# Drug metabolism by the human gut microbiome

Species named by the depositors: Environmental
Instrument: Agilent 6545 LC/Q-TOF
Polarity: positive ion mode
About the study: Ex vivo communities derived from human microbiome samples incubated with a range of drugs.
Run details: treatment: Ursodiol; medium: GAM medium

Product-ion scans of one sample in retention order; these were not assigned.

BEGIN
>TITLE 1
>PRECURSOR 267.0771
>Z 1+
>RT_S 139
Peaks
102.952[460]
120.967[268]
125.068[712]
126.089[303]
135.045[354]
135.064[322]
136.061[999]
151.083[339]
151.986[379]
153.061[428]
164.067[501]
164.992[631]
176.019[313]
176.052[291]
180.065[364]
203.079[338]
219.039[515]
252.056[297]
END

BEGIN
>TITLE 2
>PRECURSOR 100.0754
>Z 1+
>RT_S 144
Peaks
100.075[999]
100.120[16]
END

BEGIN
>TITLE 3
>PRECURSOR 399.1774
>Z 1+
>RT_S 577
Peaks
105.070[540]
116.999[519]
121.062[590]
139.074[748]
159.053[593]
161.069[685]
162.125[633]
169.073[674]
178.121[732]
222.179[579]
223.105[604]
227.055[562]
250.137[822]
252.069[530]
274.094[999]
279.149[526]
294.101[574]
353.133[536]
END

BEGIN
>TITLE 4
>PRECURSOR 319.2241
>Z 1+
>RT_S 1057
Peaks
107.084[525]
108.039[143]
109.071[928]
119.084[646]
133.098[627]
144.026[139]
162.152[215]
178.798[198]
188.129[381]
200.009[190]
200.078[476]
213.106[308]
236.108[999]
238.100[170]
246.102[711]
257.817[156]
272.194[215]
284.081[236]
END

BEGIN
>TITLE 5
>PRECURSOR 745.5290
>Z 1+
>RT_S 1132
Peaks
111.115[68]
113.061[28]
163.146[36]
169.060[29]
197.059[999]
199.111[41]
208.112[194]
225.091[39]
225.125[26]
236.140[78]
250.160[85]
281.201[294]
327.288[55]
341.197[26]
343.222[33]
508.375[31]
550.421[46]
745.532[67]
END

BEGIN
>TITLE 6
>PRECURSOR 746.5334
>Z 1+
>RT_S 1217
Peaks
141.068[22]
169.064[28]
197.059[999]
198.062[306]
208.112[48]
209.115[32]
250.157[31]
281.200[213]
282.203[133]
END

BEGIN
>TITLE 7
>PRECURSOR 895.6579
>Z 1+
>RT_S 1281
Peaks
175.146[371]
209.064[316]
211.042[367]
235.069[370]
237.089[494]
281.146[262]
365.087[272]
391.092[405]
418.114[379]
435.329[410]
447.330[431]
459.328[267]
629.360[430]
631.375[291]
642.359[284]
643.374[463]
670.398[270]
895.653[999]
END

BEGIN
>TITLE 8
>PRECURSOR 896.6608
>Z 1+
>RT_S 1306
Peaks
133.102[189]
173.055[196]
212.082[140]
213.088[503]
223.076[349]
225.091[236]
228.108[157]
253.119[167]
279.230[146]
282.280[159]
361.077[237]
378.091[261]
447.328[168]
600.494[133]
603.355[167]
630.360[132]
671.403[999]
896.670[244]
END

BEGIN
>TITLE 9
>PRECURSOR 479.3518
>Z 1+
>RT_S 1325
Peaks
131.051[117]
159.039[282]
163.964[81]
167.848[85]
194.074[227]
197.059[457]
197.083[146]
209.094[907]
221.097[336]
223.079[149]
223.102[227]
225.093[247]
251.103[999]
255.054[111]
261.833[81]
275.002[160]
283.146[273]
437.300[69]
END

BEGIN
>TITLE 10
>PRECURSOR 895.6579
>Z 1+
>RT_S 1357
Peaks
111.117[708]
133.102[392]
211.073[508]
219.211[667]
237.091[383]
353.070[459]
355.095[452]
435.328[814]
437.336[369]
459.322[999]
515.410[578]
597.486[611]
602.365[861]
613.479[461]
629.356[619]
670.404[505]
699.422[431]
895.658[649]
END

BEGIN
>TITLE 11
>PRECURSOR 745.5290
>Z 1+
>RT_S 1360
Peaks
133.082[68]
136.850[76]
171.043[115]
186.088[159]
193.085[220]
197.059[999]
199.070[137]
208.106[196]
218.836[43]
225.090[48]
281.204[73]
281.705[60]
449.327[184]
449.946[54]
477.253[82]
492.382[97]
501.304[85]
745.519[46]
END

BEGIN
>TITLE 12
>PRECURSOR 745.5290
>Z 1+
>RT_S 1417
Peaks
133.102[196]
137.130[260]
194.929[72]
197.060[999]
208.108[221]
222.943[61]
242.121[323]
252.156[73]
281.198[430]
331.170[76]
355.217[140]
449.710[48]
485.810[51]
510.399[51]
511.728[196]
570.396[125]
616.204[48]
711.438[81]
END

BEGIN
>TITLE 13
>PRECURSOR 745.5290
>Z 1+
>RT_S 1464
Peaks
118.106[70]
134.967[24]
197.060[999]
199.203[30]
224.082[222]
235.274[45]
270.063[48]
281.203[174]
315.197[43]
373.429[29]
405.084[29]
427.148[57]
495.242[53]
502.098[25]
533.227[65]
553.185[22]
712.979[76]
END

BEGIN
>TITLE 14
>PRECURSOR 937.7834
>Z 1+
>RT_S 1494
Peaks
107.992[167]
185.147[239]
193.118[340]
245.147[558]
255.176[189]
265.253[147]
269.189[153]
271.203[534]
273.148[146]
309.250[433]
337.255[193]
355.256[999]
357.277[716]
605.944[146]
674.847[143]
724.208[348]
799.158[136]
826.276[173]
END
